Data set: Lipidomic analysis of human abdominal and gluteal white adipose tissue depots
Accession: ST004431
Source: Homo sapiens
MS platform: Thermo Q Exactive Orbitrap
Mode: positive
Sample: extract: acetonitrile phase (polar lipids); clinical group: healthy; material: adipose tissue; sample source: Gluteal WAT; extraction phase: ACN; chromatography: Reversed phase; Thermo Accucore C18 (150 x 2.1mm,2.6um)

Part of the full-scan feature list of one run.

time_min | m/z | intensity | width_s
10.36 | 767.0807 | 2.0e5 | 11
10.36 | 400.1816 | 8.9e4 | 24
10.41 | 782.0776 | 6.1e5 | 11
10.41 | 791.0807 | 5.9e5 | 11
10.41 | 776.0975 | 5.8e5 | 13
10.41 | 860.5716 | 5.2e5 | 13
10.41 | 911.5702 | 4.1e5 | 16
10.41 | 798.0644 | 3.2e5 | 19
10.41 | 822.5984 | 3.1e5 | 40
10.41 | 751.6033 | 2.6e5 | 24
10.41 | 765.1063 | 2.1e5 | 11
10.41 | 804.5874 | 2.1e5 | 48
10.41 | 531.4869 | 2.1e5 | 11
10.41 | 924.5307 | 1.9e5 | 11
10.41 | 785.0563 | 1.8e5 | 11
10.41 | 771.0828 | 1.6e5 | 21
10.41 | 417.3013 | 1.3e5 | 37
10.41 | 255.1591 | 1.2e5 | 29
10.41 | 373.2951 | 9.6e4 | 32
10.45 | 429.3732 | 6.1e5 | 16
10.45 | 862.5562 | 3.5e5 | 13
10.45 | 796.0838 | 2.0e5 | 13
10.45 | 873.5307 | 1.6e5 | 11
10.45 | 968.7208 | 1.5e5 | 29
10.45 | 294.9391 | 1.3e5 | 27
10.45 | 461.3277 | 1.2e5 | 29
10.45 | 363.2278 | 1.0e5 | 40
10.45 | 379.9168 | 1.0e5 | 35
10.45 | 328.0816 | 9.4e4 | 29
10.49 | 819.5707 | 2.8e5 | 27
10.49 | 802.5589 | 2.5e5 | 13
10.49 | 810.5277 | 2.0e5 | 11
10.49 | 637.4679 | 1.6e5 | 179
10.49 | 553.3906 | 1.1e5 | 32
10.49 | 531.4420 | 1.1e5 | 24
10.49 | 294.2407 | 1.0e5 | 29
10.54 | 369.3518 | 6.0e5 | 11
10.54 | 736.5295 | 2.5e5 | 11
10.54 | 498.9018 | 2.2e5 | 32
10.54 | 994.7386 | 1.9e5 | 16
10.54 | 659.2883 | 1.6e5 | 59
10.54 | 955.7582 | 1.6e5 | 106
10.54 | 488.8732 | 1.5e5 | 29
10.54 | 447.9045 | 1.4e5 | 35
10.54 | 256.2637 | 1.2e5 | 24
10.54 | 822.7551 | 1.1e5 | 48
10.54 | 343.1314 | 1.1e5 | 21
10.54 | 892.7948 | 8.6e4 | 37
10.58 | 518.4572 | 5.5e5 | 13
10.58 | 473.3995 | 5.1e5 | 16
10.58 | 739.5746 | 4.7e5 | 16
10.58 | 546.4869 | 3.6e5 | 11
10.58 | 884.5751 | 2.4e5 | 16
10.58 | 352.8976 | 1.8e5 | 43
10.58 | 358.2011 | 1.8e5 | 32
10.58 | 368.8830 | 1.5e5 | 29
10.58 | 299.1104 | 1.2e5 | 32
10.58 | 851.7888 | 1.0e5 | 48
10.63 | 842.6036 | 1.4e5 | 16
10.63 | 642.5316 | 1.2e5 | 24
10.63 | 277.2164 | 1.0e5 | 56
10.67 | 858.5602 | 5.1e5 | 16
10.67 | 731.5421 | 1.4e5 | 16
10.67 | 659.4827 | 9.8e4 | 35
10.72 | 561.4501 | 4.4e5 | 21
10.72 | 862.4924 | 3.2e5 | 13
10.72 | 900.5316 | 2.3e5 | 16
10.72 | 638.6104 | 1.5e5 | 16
10.72 | 850.5374 | 1.5e5 | 16
10.72 | 281.1746 | 1.2e5 | 16
10.76 | 836.4797 | 5.7e5 | 13
10.76 | 668.6194 | 5.5e5 | 16
10.76 | 605.5510 | 5.4e5 | 13
10.76 | 741.5616 | 5.2e5 | 21
10.76 | 714.5397 | 4.3e5 | 13
10.76 | 582.5110 | 3.6e5 | 24
10.76 | 502.2942 | 2.9e5 | 11
10.76 | 583.5122 | 2.8e5 | 19
10.76 | 763.5463 | 2.3e5 | 11
10.76 | 383.3162 | 2.1e5 | 16
10.76 | 484.2829 | 2.1e5 | 11
10.76 | 826.4511 | 1.9e5 | 11
10.76 | 576.4974 | 1.8e5 | 11
10.76 | 821.5863 | 1.5e5 | 13
10.76 | 340.3578 | 1.2e5 | 289
10.76 | 439.3828 | 1.1e5 | 75
10.76 | 950.8018 | 1.1e5 | 24
10.76 | 311.2579 | 9.7e4 | 29
10.81 | 721.5084 | 5.3e5 | 11
10.81 | 856.5063 | 4.1e5 | 13
10.81 | 753.4248 | 3.1e5 | 11
10.81 | 904.4665 | 2.4e5 | 16
10.81 | 853.4682 | 2.0e5 | 13
10.81 | 1040.6959 | 2.0e5 | 11
10.81 | 266.1729 | 1.9e5 | 56
10.81 | 527.4355 | 1.5e5 | 56
10.81 | 528.4997 | 1.2e5 | 27
10.81 | 275.2584 | 1.1e5 | 35
10.81 | 571.4616 | 9.8e4 | 16
10.81 | 469.3938 | 9.7e4 | 13
